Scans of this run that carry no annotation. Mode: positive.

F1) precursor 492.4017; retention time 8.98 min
{123.1216, 1042}; {125.0770, 853}; {223.1044, 879}; {245.2728, 853}; {254.2484, 1813}; {267.1549, 934}; {437.3643, 1001}; {489.4436, 934}; {490.4292, 1136}; {492.4016, 9999}

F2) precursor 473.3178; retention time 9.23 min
{120.0790, 1650}; {226.2495, 1650}; {244.2570, 3220}; {245.2553, 1689}; {249.0637, 1650}; {305.1284, 3996}; {306.1309, 1749}; {361.1894, 9999}; {362.1930, 1670}; {417.2568, 1730}

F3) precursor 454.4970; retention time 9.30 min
{108.0803, 1573}; {184.0708, 1324}; {199.1643, 1267}; {226.2515, 1919}; {254.2824, 3166}; {282.3233, 1382}; {286.3132, 1362}; {343.2248, 1247}; {436.4904, 1919}; {454.4917, 9999}

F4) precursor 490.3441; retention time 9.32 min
{184.0793, 602}; {254.2384, 674}; {305.1265, 1100}; {306.1304, 980}; {361.1902, 9999}; {361.9766, 643}; {362.1963, 3213}; {417.2526, 5107}; {418.2541, 1662}; {473.3181, 1197}

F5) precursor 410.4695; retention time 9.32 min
{110.1028, 1201}; {184.0702, 1396}; {185.0788, 1323}; {242.2711, 1335}; {264.2664, 1507}; {265.2694, 1152}; {270.3244, 845}; {301.1389, 1323}; {305.2221, 956}; {410.4696, 9999}

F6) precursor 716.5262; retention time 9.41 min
{109.1002, 566}; {164.0061, 493}; {184.0721, 9999}; {265.2528, 388}; {339.2903, 526}; {575.5025, 804}; {576.5045, 574}; {577.5190, 3108}; {578.5240, 1257}; {579.5285, 482}

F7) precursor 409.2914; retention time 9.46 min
{109.1021, 3269}; {132.1020, 5000}; {138.0642, 5961}; {151.0742, 5722}; {179.1026, 4135}; {184.0745, 8510}; {216.0733, 3076}; {251.1603, 6972}; {264.2653, 9999}; {270.3169, 3654}

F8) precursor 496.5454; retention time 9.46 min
{244.2638, 2154}; {254.2466, 3994}; {254.2854, 2070}; {269.2998, 2262}; {272.2573, 2815}; {272.2939, 2298}; {452.3181, 1288}; {478.5292, 1672}; {494.5677, 6415}; {496.5438, 9999}

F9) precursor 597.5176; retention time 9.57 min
{115.0856, 9999}; {209.1860, 2866}; {305.2561, 1936}; {323.2660, 1916}; {340.3562, 2163}; {341.2751, 6450}; {341.3770, 1518}; {342.2720, 1423}; {371.3250, 2353}; {597.5146, 1974}

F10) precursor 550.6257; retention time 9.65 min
{184.0766, 1391}; {185.1246, 1372}; {282.2773, 2490}; {296.2966, 1568}; {454.4992, 1451}; {492.5493, 2863}; {508.5432, 2588}; {509.5430, 1863}; {548.4241, 2903}; {550.6280, 9999}

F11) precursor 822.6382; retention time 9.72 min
{162.9519, 1169}; {184.0715, 9999}; {185.0728, 1730}; {482.5205, 1568}; {508.5373, 941}; {510.5653, 1045}; {522.6000, 1008}; {523.5951, 1141}; {760.5533, 1036}; {822.6364, 1568}

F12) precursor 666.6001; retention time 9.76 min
{115.1126, 1380}; {122.0629, 1537}; {239.2392, 1604}; {311.2968, 1782}; {319.2336, 1559}; {322.3098, 1492}; {510.5568, 1871}; {523.4708, 1782}; {524.4670, 2450}; {666.5936, 9999}

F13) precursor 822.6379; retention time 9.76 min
{183.9715, 640}; {184.0715, 9999}; {185.0733, 1359}; {186.0771, 684}; {415.3558, 926}; {522.5943, 1124}; {761.5571, 649}; {765.5815, 770}; {820.6398, 632}; {822.6393, 1955}

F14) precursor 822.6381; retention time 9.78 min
{174.1802, 779}; {184.0725, 9999}; {185.0740, 1784}; {186.0699, 897}; {186.0879, 779}; {522.6004, 1745}; {523.6010, 1686}; {756.5396, 897}; {762.5828, 828}; {822.6394, 2297}

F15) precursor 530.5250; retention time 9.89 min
{110.1026, 1489}; {111.1165, 1783}; {123.1014, 1557}; {132.0978, 1579}; {175.1412, 1512}; {241.2043, 2347}; {284.2930, 1760}; {285.2657, 2167}; {527.5192, 1670}; {530.5220, 9999}

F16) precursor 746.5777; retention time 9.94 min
{184.0718, 9999}; {265.2647, 506}; {266.2481, 599}; {339.2823, 1076}; {522.5923, 672}; {601.5071, 463}; {603.5385, 2307}; {604.5381, 589}; {605.5496, 3652}; {606.5590, 1714}

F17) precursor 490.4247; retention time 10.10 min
{305.2819, 998}; {340.3216, 1097}; {453.3397, 1015}; {454.0172, 1162}; {475.5086, 1047}; {487.4562, 1588}; {488.1806, 1129}; {488.4385, 1260}; {488.5101, 1080}; {490.4246, 9999}

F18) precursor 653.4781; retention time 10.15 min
{134.0983, 1769}; {252.2671, 2346}; {264.2646, 9999}; {265.2699, 3142}; {282.2773, 3776}; {310.3359, 1550}; {317.2148, 2563}; {374.2436, 1749}; {617.6202, 1689}; {653.4791, 4951}

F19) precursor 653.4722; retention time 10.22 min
{132.1003, 1372}; {148.0817, 2101}; {252.2736, 1562}; {264.2665, 9999}; {264.3146, 1389}; {265.2711, 3838}; {282.2806, 1771}; {284.2654, 1198}; {651.6237, 1459}; {653.4744, 5102}

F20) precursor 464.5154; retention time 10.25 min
{247.1313, 1496}; {252.2705, 1662}; {255.1405, 1567}; {294.1308, 1662}; {324.3540, 1662}; {406.2253, 1472}; {443.4083, 1567}; {448.4772, 1472}; {450.4604, 1567}; {464.5174, 9999}

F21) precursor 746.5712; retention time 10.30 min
{120.9650, 1205}; {184.0726, 9999}; {185.0723, 942}; {522.5856, 855}; {603.5363, 4829}; {604.5288, 1904}; {605.5509, 4072}; {606.5428, 1933}; {606.5555, 1030}; {675.6088, 1020}

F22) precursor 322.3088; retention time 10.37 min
{110.0551, 950}; {140.0514, 1111}; {159.0677, 1111}; {210.9869, 982}; {214.0908, 1272}; {217.1617, 1031}; {280.1616, 1191}; {295.1931, 966}; {320.1925, 1111}; {322.3088, 9999}

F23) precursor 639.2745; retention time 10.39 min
{147.1181, 1420}; {187.1119, 1060}; {215.1429, 2500}; {223.0491, 2849}; {271.2018, 3181}; {279.1115, 9999}; {335.1745, 2091}; {395.0569, 1255}; {508.5443, 1255}; {639.2752, 1897}

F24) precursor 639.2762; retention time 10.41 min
{213.1589, 1699}; {215.1412, 2512}; {223.0492, 3371}; {243.1705, 1822}; {271.1998, 3974}; {272.2046, 1870}; {279.1130, 9999}; {280.1139, 2209}; {335.1756, 3598}; {639.2740, 2624}

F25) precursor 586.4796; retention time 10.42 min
{151.1429, 837}; {176.0609, 759}; {184.0738, 810}; {205.1197, 926}; {237.1006, 798}; {251.1258, 810}; {416.3487, 759}; {419.2784, 888}; {584.6068, 2213}; {586.4749, 9999}

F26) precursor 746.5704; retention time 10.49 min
{164.0085, 1238}; {184.0712, 9999}; {286.3101, 917}; {602.5110, 1017}; {603.5327, 3713}; {604.5381, 1603}; {605.5472, 3415}; {606.5529, 983}; {667.2329, 3481}; {668.2414, 2298}

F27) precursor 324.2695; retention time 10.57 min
{99.0136, 1169}; {112.0191, 1195}; {113.0320, 1157}; {114.0359, 900}; {119.0878, 835}; {186.2245, 1067}; {196.1159, 1028}; {221.1076, 874}; {256.1442, 810}; {324.2681, 9999}

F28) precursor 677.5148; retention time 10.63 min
{184.0770, 3254}; {292.2973, 1971}; {510.5630, 1781}; {608.3833, 1996}; {616.4514, 1758}; {674.6123, 4394}; {675.4780, 2683}; {675.5228, 3039}; {675.5928, 4892}; {677.5223, 9999}

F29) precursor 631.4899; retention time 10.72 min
{153.1336, 826}; {193.0870, 815}; {207.0999, 921}; {274.1812, 838}; {284.2659, 1051}; {321.2319, 850}; {350.2231, 756}; {628.5135, 756}; {629.3712, 791}; {631.4887, 9999}

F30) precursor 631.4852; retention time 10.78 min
{127.0852, 1186}; {153.0973, 1420}; {155.1768, 981}; {322.2474, 1039}; {339.2821, 966}; {370.3283, 1039}; {375.2355, 1420}; {628.6339, 1186}; {629.3580, 1230}; {631.4858, 9999}

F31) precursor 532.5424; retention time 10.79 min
{195.0944, 2568}; {252.2611, 1821}; {403.3240, 1940}; {405.2266, 1999}; {416.3793, 1940}; {487.3561, 2656}; {487.4198, 1999}; {529.5499, 2478}; {530.4628, 3015}; {532.5397, 9999}

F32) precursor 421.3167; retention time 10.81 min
{158.9668, 1067}; {200.1926, 1102}; {206.1143, 1033}; {211.0900, 1343}; {221.0455, 1102}; {247.2000, 1033}; {268.2917, 1273}; {270.2718, 1136}; {384.1441, 1273}; {421.3202, 9999}

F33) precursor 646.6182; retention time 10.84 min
{252.2641, 2204}; {264.2643, 9999}; {265.2741, 2795}; {266.2762, 2295}; {282.2769, 5976}; {576.4937, 3703}; {643.3814, 3364}; {644.3849, 3249}; {644.5892, 3840}; {646.6230, 7997}

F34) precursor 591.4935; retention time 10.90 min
{236.2320, 951}; {252.2670, 2573}; {264.2651, 9999}; {265.2731, 911}; {282.2761, 1432}; {292.2881, 901}; {308.2920, 1361}; {532.4797, 1321}; {589.4784, 1151}; {591.4936, 2632}

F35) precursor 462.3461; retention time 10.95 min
{123.1194, 2898}; {147.1157, 2646}; {171.1474, 2898}; {177.1574, 2436}; {235.2342, 2563}; {251.0914, 3193}; {255.2095, 2605}; {367.3560, 2688}; {371.3026, 2522}; {462.3461, 9999}

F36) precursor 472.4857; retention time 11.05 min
{95.0863, 1792}; {109.1019, 1321}; {135.0781, 1391}; {137.0584, 1391}; {171.9729, 1415}; {212.0881, 1368}; {317.2831, 1485}; {469.5424, 9999}; {470.5465, 2571}; {472.4884, 6108}

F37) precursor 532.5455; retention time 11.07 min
{149.1338, 2474}; {270.3240, 3017}; {280.3060, 2237}; {474.2826, 2339}; {512.5440, 3864}; {513.5245, 2203}; {514.4786, 2169}; {530.4655, 2474}; {530.5508, 2373}; {532.5454, 9999}

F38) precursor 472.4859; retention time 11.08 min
{119.0814, 1488}; {140.0773, 1706}; {177.0461, 1291}; {236.0708, 1400}; {249.1426, 1400}; {305.3132, 1334}; {357.1637, 1291}; {469.5430, 8007}; {470.5449, 3850}; {472.4904, 9999}

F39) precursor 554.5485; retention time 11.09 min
{254.2827, 4045}; {268.2950, 3112}; {270.2746, 8090}; {282.3150, 3586}; {298.3101, 2971}; {311.2990, 6918}; {312.2983, 2685}; {492.5466, 2639}; {493.5519, 2448}; {554.5466, 9999}

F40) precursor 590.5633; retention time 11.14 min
{282.2763, 2605}; {309.3273, 2342}; {327.3276, 1947}; {529.4621, 3264}; {531.4695, 2236}; {587.4873, 2842}; {587.5555, 3947}; {588.4652, 2605}; {588.5521, 4184}; {590.5643, 9999}

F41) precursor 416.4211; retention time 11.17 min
{132.0975, 1171}; {135.1145, 1454}; {179.1067, 1171}; {247.0931, 1171}; {298.1255, 1496}; {321.2564, 1345}; {331.2021, 1410}; {359.3325, 1410}; {371.2769, 1301}; {416.4174, 9999}

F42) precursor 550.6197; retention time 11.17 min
{111.1143, 2154}; {226.2509, 1897}; {255.2849, 2232}; {264.2667, 1858}; {282.3159, 5258}; {492.5491, 6420}; {493.5555, 2075}; {534.5614, 2312}; {548.5130, 2430}; {550.6248, 9999}

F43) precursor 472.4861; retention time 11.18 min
{116.0748, 923}; {218.9250, 718}; {277.1851, 787}; {291.2025, 741}; {340.3141, 867}; {469.3538, 718}; {469.5400, 3899}; {470.3193, 1448}; {470.5453, 958}; {472.4826, 9999}

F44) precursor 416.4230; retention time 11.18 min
{97.0736, 1263}; {124.0827, 1139}; {142.0814, 1180}; {164.9267, 994}; {203.1001, 1263}; {207.0972, 1035}; {349.2085, 1263}; {414.2076, 1636}; {414.4358, 1822}; {416.4196, 9999}

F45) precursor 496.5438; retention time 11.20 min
{244.2580, 2079}; {245.2663, 1327}; {254.2824, 4043}; {450.4999, 1926}; {464.5151, 1313}; {478.5290, 1990}; {479.5307, 1313}; {493.5505, 2118}; {494.5586, 9564}; {496.5417, 9999}

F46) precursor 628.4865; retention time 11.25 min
{110.0735, 660}; {111.1188, 543}; {115.0833, 1048}; {283.2751, 624}; {313.2674, 1193}; {465.4259, 624}; {560.5023, 9999}; {561.5035, 3652}; {625.4719, 606}; {628.4868, 669}

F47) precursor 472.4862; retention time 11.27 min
{116.0666, 1066}; {128.1435, 884}; {254.2849, 952}; {298.3093, 1859}; {340.3230, 771}; {358.3318, 1020}; {359.2285, 793}; {469.5431, 2427}; {470.3760, 4978}; {472.4854, 9999}

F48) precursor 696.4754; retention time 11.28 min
{115.0933, 1456}; {119.0812, 1340}; {158.9586, 1398}; {226.9631, 1359}; {466.5346, 1515}; {560.4260, 1728}; {560.4998, 9999}; {561.5022, 5087}; {562.5006, 1554}; {694.6235, 1359}

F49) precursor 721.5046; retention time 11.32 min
{184.0689, 3296}; {551.3245, 5493}; {577.5125, 1824}; {578.5193, 1955}; {607.3857, 7187}; {608.3879, 3493}; {663.4623, 9999}; {664.4509, 3318}; {685.4332, 7031}; {718.8024, 2285}

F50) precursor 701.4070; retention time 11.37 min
{184.0711, 7685}; {185.0754, 1203}; {283.1876, 1203}; {561.5090, 1148}; {562.5206, 2019}; {664.4601, 1573}; {685.4434, 1278}; {686.4222, 1555}; {698.6165, 1611}; {701.4077, 9999}

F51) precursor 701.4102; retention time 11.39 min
{117.0941, 983}; {137.1308, 867}; {162.0500, 809}; {164.0782, 781}; {184.0726, 6171}; {185.0699, 1228}; {215.1216, 896}; {229.1340, 983}; {264.2572, 939}; {701.4104, 9999}

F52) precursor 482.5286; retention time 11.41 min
{99.1177, 725}; {221.1318, 713}; {254.2843, 3337}; {258.2779, 2118}; {272.2934, 759}; {282.3136, 1266}; {464.5191, 1737}; {480.3027, 771}; {480.5522, 9999}; {482.5326, 8505}

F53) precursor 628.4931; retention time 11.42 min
{118.0815, 1385}; {161.0850, 1362}; {164.1472, 1271}; {192.1115, 1916}; {351.3087, 1455}; {560.5020, 9999}; {561.5075, 7734}; {607.6696, 1316}; {626.5077, 1432}; {626.6505, 1316}

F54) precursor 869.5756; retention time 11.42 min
{150.0649, 821}; {165.1115, 912}; {166.0930, 930}; {204.1193, 772}; {207.1216, 9999}; {208.1088, 2413}; {209.1042, 3974}; {209.1448, 717}; {210.1062, 790}; {211.0015, 590}

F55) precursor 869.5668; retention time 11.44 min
{149.0667, 855}; {150.0639, 1648}; {165.1135, 818}; {204.1154, 593}; {205.1207, 612}; {206.1220, 749}; {207.1212, 9999}; {208.1052, 2116}; {209.1031, 4431}; {210.1100, 1317}

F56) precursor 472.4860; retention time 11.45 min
{135.1216, 918}; {149.0991, 1026}; {153.0598, 873}; {216.9205, 1056}; {273.2912, 1041}; {385.8405, 888}; {404.3078, 965}; {470.4812, 1164}; {470.5416, 918}; {472.4852, 9999}

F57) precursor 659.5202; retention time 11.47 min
{124.0842, 2263}; {125.0848, 1876}; {439.3951, 1393}; {495.2620, 8725}; {521.4410, 1876}; {521.4597, 1721}; {551.3304, 9999}; {592.1345, 1354}; {607.3905, 7968}; {659.5191, 4836}

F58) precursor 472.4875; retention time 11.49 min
{109.1021, 1683}; {116.0703, 940}; {135.0114, 1006}; {235.0944, 957}; {241.2716, 957}; {451.5061, 2046}; {469.5153, 1435}; {470.3765, 2261}; {470.5223, 1155}; {472.4851, 9999}

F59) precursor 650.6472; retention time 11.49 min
{111.0961, 1055}; {252.2714, 1583}; {264.2688, 9999}; {265.2694, 1204}; {282.2796, 2693}; {283.2751, 1908}; {631.5377, 974}; {647.5223, 1245}; {647.5719, 1232}; {647.6143, 1516}

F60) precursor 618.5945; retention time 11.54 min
{123.0881, 1883}; {287.3174, 1913}; {312.3124, 2145}; {557.4472, 2115}; {557.4836, 2058}; {557.5281, 2406}; {559.5107, 2145}; {560.4973, 3884}; {616.5753, 5302}; {618.5895, 9999}

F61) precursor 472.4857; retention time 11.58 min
{104.9925, 1365}; {214.1655, 1384}; {227.2593, 1291}; {241.2847, 1384}; {251.1728, 1291}; {451.5016, 1716}; {469.5126, 1900}; {470.3145, 1457}; {470.3783, 7343}; {472.4850, 9999}

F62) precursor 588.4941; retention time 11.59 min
{98.1006, 2060}; {145.1042, 2005}; {163.1546, 2445}; {307.2673, 2856}; {308.2942, 4614}; {309.3035, 2197}; {325.3143, 2802}; {585.5414, 2170}; {586.5109, 2472}; {588.4971, 9999}

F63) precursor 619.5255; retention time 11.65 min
{124.0797, 1014}; {264.2679, 1139}; {292.2548, 1014}; {292.2994, 983}; {357.2414, 998}; {527.3090, 1030}; {559.4722, 1217}; {560.5140, 1295}; {617.5008, 1092}; {619.5262, 9999}

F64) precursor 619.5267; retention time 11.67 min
{150.0990, 1566}; {159.1176, 1566}; {264.2656, 3855}; {325.3212, 1747}; {616.5119, 1927}; {617.4537, 2590}; {617.5173, 2088}; {617.5323, 1988}; {617.5917, 1687}; {619.5281, 9999}

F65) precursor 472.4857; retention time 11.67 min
{160.1298, 1390}; {247.1444, 1177}; {256.2938, 1294}; {333.2511, 1177}; {423.2942, 1081}; {427.2502, 1158}; {469.5101, 3300}; {470.3750, 5248}; {470.5209, 1158}; {472.4848, 9999}

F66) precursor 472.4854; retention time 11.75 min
{132.0999, 1446}; {205.1907, 1677}; {258.2829, 1467}; {429.3713, 1467}; {452.5079, 1929}; {469.5154, 4045}; {470.3195, 1572}; {470.3828, 2264}; {470.5210, 4255}; {472.4859, 9999}

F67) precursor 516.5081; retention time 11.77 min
{123.0791, 2693}; {137.1300, 3120}; {226.9382, 3034}; {254.2405, 3247}; {282.3249, 3161}; {286.9802, 3076}; {447.4727, 2949}; {513.5214, 3120}; {513.5717, 3376}; {514.5275, 9999}

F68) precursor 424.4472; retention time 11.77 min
{111.0891, 1177}; {147.1175, 1196}; {172.1640, 2428}; {182.1767, 1141}; {202.2198, 1160}; {296.3434, 1123}; {323.1549, 1087}; {366.1439, 1069}; {385.2778, 1196}; {424.4500, 9999}

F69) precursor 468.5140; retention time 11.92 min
{226.2513, 823}; {240.2696, 1182}; {242.2883, 812}; {244.2577, 725}; {254.2798, 1188}; {258.2779, 895}; {268.2994, 967}; {450.5016, 1003}; {466.5347, 9999}; {468.5154, 7074}

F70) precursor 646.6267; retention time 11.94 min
{124.0834, 1614}; {151.0874, 1614}; {165.0528, 1682}; {252.2708, 3476}; {264.2660, 9999}; {282.2815, 3137}; {632.6357, 2023}; {644.5767, 1750}; {644.6091, 1772}; {646.6201, 4250}

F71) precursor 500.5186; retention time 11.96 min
{177.0889, 1611}; {187.1481, 1238}; {243.2929, 1866}; {253.1434, 1296}; {255.2819, 1827}; {457.3992, 1335}; {496.5793, 1415}; {497.5767, 9999}; {498.5794, 3928}; {500.5125, 6205}

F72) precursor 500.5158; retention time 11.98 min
{193.0900, 899}; {283.3320, 994}; {302.2976, 981}; {451.5157, 899}; {480.4834, 817}; {497.5750, 9999}; {497.8367, 886}; {498.5086, 1172}; {498.5768, 2275}; {500.5164, 3911}

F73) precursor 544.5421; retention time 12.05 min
{136.0845, 1193}; {139.1137, 1383}; {177.1171, 1193}; {254.2631, 1345}; {286.3039, 1250}; {407.2468, 1174}; {527.5375, 1363}; {541.5529, 9413}; {542.5579, 9999}; {542.6657, 1193}

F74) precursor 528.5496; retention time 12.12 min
{140.1431, 1428}; {235.1614, 1726}; {255.2800, 1726}; {265.2747, 1706}; {269.3029, 1567}; {272.2974, 1687}; {525.4995, 2043}; {525.6025, 2519}; {526.5749, 2322}; {528.5504, 9999}

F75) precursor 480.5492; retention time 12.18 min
{123.1151, 313}; {228.2302, 357}; {228.2651, 406}; {240.2676, 384}; {254.2804, 989}; {256.2549, 388}; {256.2950, 362}; {258.2816, 472}; {478.3156, 384}; {480.5492, 9999}

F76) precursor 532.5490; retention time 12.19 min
{161.1326, 1509}; {173.1325, 1711}; {197.0777, 1463}; {258.2837, 1644}; {270.2727, 1644}; {350.3772, 2319}; {529.5507, 2207}; {530.5040, 1802}; {530.5492, 2861}; {532.5452, 9999}

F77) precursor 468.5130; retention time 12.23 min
{156.1799, 561}; {164.1163, 555}; {226.2468, 757}; {240.2680, 1955}; {245.2695, 530}; {254.2813, 1924}; {258.2805, 1205}; {450.4987, 1684}; {466.5325, 2934}; {468.5137, 9999}

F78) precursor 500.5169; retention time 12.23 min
{97.1052, 586}; {171.1086, 632}; {245.0426, 651}; {254.2960, 586}; {270.2399, 586}; {316.8622, 614}; {457.3764, 577}; {497.5749, 9999}; {498.5778, 3813}; {500.5186, 8525}

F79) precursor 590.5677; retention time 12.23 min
{127.1174, 1357}; {283.2089, 1538}; {494.5674, 1946}; {533.2982, 1471}; {539.3384, 1426}; {546.5320, 1380}; {574.6389, 1877}; {586.5420, 1380}; {587.5305, 2014}; {590.5698, 9999}

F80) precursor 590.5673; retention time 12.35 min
{101.0848, 1422}; {177.0867, 1546}; {307.3215, 1732}; {308.2928, 7773}; {309.2983, 2412}; {325.3126, 1938}; {494.5803, 1711}; {588.5385, 6596}; {588.5885, 2680}; {590.5718, 9999}

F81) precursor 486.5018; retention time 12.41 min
{111.0876, 1428}; {156.1352, 1323}; {165.0957, 1261}; {175.1577, 1786}; {216.9170, 1344}; {242.2448, 1471}; {359.3459, 1261}; {395.4327, 1492}; {483.5193, 2458}; {486.5000, 9999}

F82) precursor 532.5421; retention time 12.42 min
{192.1141, 898}; {216.9625, 898}; {268.3001, 1297}; {275.2106, 870}; {391.2735, 1170}; {477.8568, 842}; {486.3553, 970}; {529.5430, 1583}; {530.5203, 1640}; {532.5471, 9999}

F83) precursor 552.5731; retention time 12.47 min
{268.2957, 4931}; {282.3163, 4140}; {283.3190, 3076}; {492.5429, 9999}; {493.5429, 3552}; {494.5576, 5112}; {506.5576, 5385}; {534.5626, 3552}; {550.5983, 3823}; {550.6234, 5112}

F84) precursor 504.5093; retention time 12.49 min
{110.1068, 1089}; {151.1524, 1009}; {166.0928, 1074}; {252.2292, 1042}; {257.1498, 961}; {268.2882, 978}; {371.2289, 914}; {501.5212, 3574}; {502.5160, 1410}; {504.5126, 9999}

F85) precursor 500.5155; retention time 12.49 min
{124.0918, 410}; {150.0765, 417}; {183.0608, 449}; {271.2595, 436}; {282.3187, 751}; {497.5739, 9999}; {497.6766, 436}; {498.4174, 532}; {498.5748, 2373}; {500.5144, 6523}

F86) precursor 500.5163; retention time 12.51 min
{158.9709, 681}; {163.1115, 642}; {244.2925, 778}; {255.2868, 1050}; {269.0901, 622}; {455.3043, 662}; {496.5795, 701}; {497.5733, 9999}; {498.5762, 2793}; {500.5147, 8520}

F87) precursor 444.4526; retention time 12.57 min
{107.0887, 1344}; {112.0848, 1470}; {193.0045, 1003}; {193.0652, 2563}; {207.2004, 1057}; {227.1097, 986}; {254.2890, 1022}; {352.1647, 1129}; {361.3337, 986}; {444.4540, 9999}

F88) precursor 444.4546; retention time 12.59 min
{93.0714, 843}; {123.0553, 887}; {132.0980, 754}; {152.0705, 799}; {302.2736, 858}; {311.1968, 740}; {347.2205, 740}; {401.3105, 814}; {442.2664, 976}; {444.4544, 9999}

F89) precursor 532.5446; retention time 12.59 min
{182.0136, 1673}; {189.0289, 1712}; {261.0990, 1315}; {284.2952, 1374}; {293.2690, 1355}; {489.3878, 1554}; {505.5847, 1295}; {529.5450, 2649}; {530.5394, 3247}; {532.5461, 9999}

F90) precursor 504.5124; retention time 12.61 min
{132.0938, 1079}; {135.0391, 1310}; {208.1378, 1156}; {252.2285, 1079}; {331.1246, 1175}; {352.3598, 1233}; {457.4056, 1156}; {501.5210, 2158}; {502.4833, 1522}; {504.5160, 9999}

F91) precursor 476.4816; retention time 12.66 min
{95.0884, 2093}; {115.0893, 1488}; {123.0446, 1395}; {130.1612, 1557}; {192.9995, 1418}; {228.2292, 1442}; {255.1115, 1302}; {334.1775, 1442}; {385.3503, 1418}; {476.4851, 9999}

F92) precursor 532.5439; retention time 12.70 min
{166.0933, 1144}; {168.1879, 1250}; {196.1075, 1144}; {256.1282, 1285}; {441.3728, 1338}; {529.3891, 1250}; {529.5554, 1373}; {530.4199, 1549}; {530.5571, 2289}; {532.5472, 9999}

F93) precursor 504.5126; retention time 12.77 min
{97.0762, 882}; {136.1181, 856}; {158.0743, 936}; {166.0992, 1256}; {235.2110, 788}; {301.1462, 788}; {301.1739, 815}; {501.5185, 962}; {502.5230, 1177}; {504.5154, 9999}

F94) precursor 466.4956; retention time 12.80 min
{214.2215, 1529}; {240.2665, 2685}; {242.2460, 1847}; {254.2835, 2276}; {256.2646, 1996}; {296.3289, 1716}; {450.4984, 2090}; {451.5047, 1306}; {464.4839, 1362}; {466.5026, 9999}

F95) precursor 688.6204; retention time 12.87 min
{123.0927, 1994}; {135.1148, 2023}; {264.2679, 2878}; {366.3692, 2136}; {439.3195, 1824}; {617.5120, 3220}; {618.5153, 4074}; {619.5204, 1880}; {686.6422, 2251}; {688.6258, 9999}

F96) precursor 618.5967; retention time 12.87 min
{213.0035, 1772}; {247.2074, 1772}; {252.2609, 1662}; {264.2662, 3325}; {281.1344, 2549}; {353.1724, 1689}; {494.5479, 1772}; {562.5355, 2049}; {616.5949, 3850}; {618.5952, 9999}

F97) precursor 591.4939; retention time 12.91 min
{265.2623, 1914}; {307.3170, 2776}; {308.2884, 4340}; {325.3154, 2075}; {326.3153, 2156}; {350.2645, 2021}; {588.5784, 1860}; {589.3989, 2129}; {589.5277, 2372}; {591.4897, 9999}

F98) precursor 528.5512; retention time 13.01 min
{123.1173, 1853}; {254.2816, 2479}; {255.2879, 2697}; {270.2694, 1689}; {301.0693, 1662}; {479.5415, 1826}; {512.5427, 1988}; {525.5733, 4741}; {526.5353, 2098}; {528.5494, 9999}

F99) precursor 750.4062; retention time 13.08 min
{184.0715, 3012}; {466.4982, 2259}; {467.5046, 1300}; {494.5656, 1359}; {606.5594, 1388}; {709.3842, 9999}; {710.3865, 7016}; {711.3876, 7856}; {712.3870, 4238}; {747.5694, 1271}

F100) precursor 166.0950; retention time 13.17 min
{103.0519, 842}; {107.0610, 3193}; {120.0763, 856}; {122.0842, 856}; {123.0871, 2134}; {124.0851, 9999}; {125.0882, 1175}; {126.0668, 987}; {135.0659, 755}; {148.0762, 856}

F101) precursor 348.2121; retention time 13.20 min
{148.0853, 4755}; {151.1230, 1049}; {189.1181, 979}; {206.1371, 3608}; {207.1267, 1273}; {219.0778, 965}; {230.1373, 9999}; {231.1397, 2027}; {248.1467, 1930}; {331.1447, 965}

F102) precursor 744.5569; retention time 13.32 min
{165.1611, 651}; {184.0721, 9999}; {186.0769, 643}; {306.2753, 660}; {321.3045, 677}; {339.2817, 694}; {603.5308, 4440}; {604.5350, 1446}; {605.5540, 2893}; {606.5579, 1666}

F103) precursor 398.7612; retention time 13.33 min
{162.9453, 2037}; {184.0715, 2634}; {319.1914, 8886}; {320.1974, 2531}; {321.2103, 4362}; {331.2159, 1996}; {337.2043, 9999}; {338.2053, 4875}; {339.2219, 5102}; {355.2242, 1872}

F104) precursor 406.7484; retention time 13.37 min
{95.0845, 2798}; {163.0179, 2578}; {184.0731, 9999}; {264.2656, 3613}; {295.1982, 3281}; {313.2012, 3591}; {331.2154, 2951}; {335.1668, 8061}; {355.1882, 4118}; {385.2770, 4538}

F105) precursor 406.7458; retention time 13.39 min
{163.0160, 3635}; {184.0711, 7021}; {214.9169, 1972}; {264.2679, 2438}; {311.1591, 1605}; {313.1978, 1644}; {335.1602, 9999}; {336.1644, 2127}; {337.1725, 1953}; {355.1926, 3152}

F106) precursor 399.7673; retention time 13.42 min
{124.9984, 3906}; {184.0736, 3332}; {295.1913, 3606}; {319.1917, 6318}; {331.2101, 3308}; {337.2032, 9999}; {338.2057, 3134}; {339.2185, 5595}; {340.2228, 3235}; {379.2493, 3110}

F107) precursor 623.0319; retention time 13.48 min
{135.1149, 2946}; {445.9486, 4151}; {458.0359, 3125}; {465.0914, 2902}; {497.2912, 3527}; {517.5715, 3214}; {540.0125, 4062}; {540.3161, 3036}; {620.2409, 3081}; {623.0283, 9999}

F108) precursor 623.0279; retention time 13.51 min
{191.9452, 2375}; {368.9000, 2541}; {396.4757, 2792}; {445.7763, 2458}; {451.2241, 2500}; {477.9852, 5209}; {479.0245, 2541}; {486.7259, 2334}; {540.0057, 4292}; {623.0275, 9999}

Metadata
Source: Homo sapiens
Acquired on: maXis
Treatment: culture in medium at set pH
Dose: pH 7
Clinical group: cystic fibrosis
Material: cystic fibrosis sputum
Title: WinCF pH Experiment Dec 2015
Accession: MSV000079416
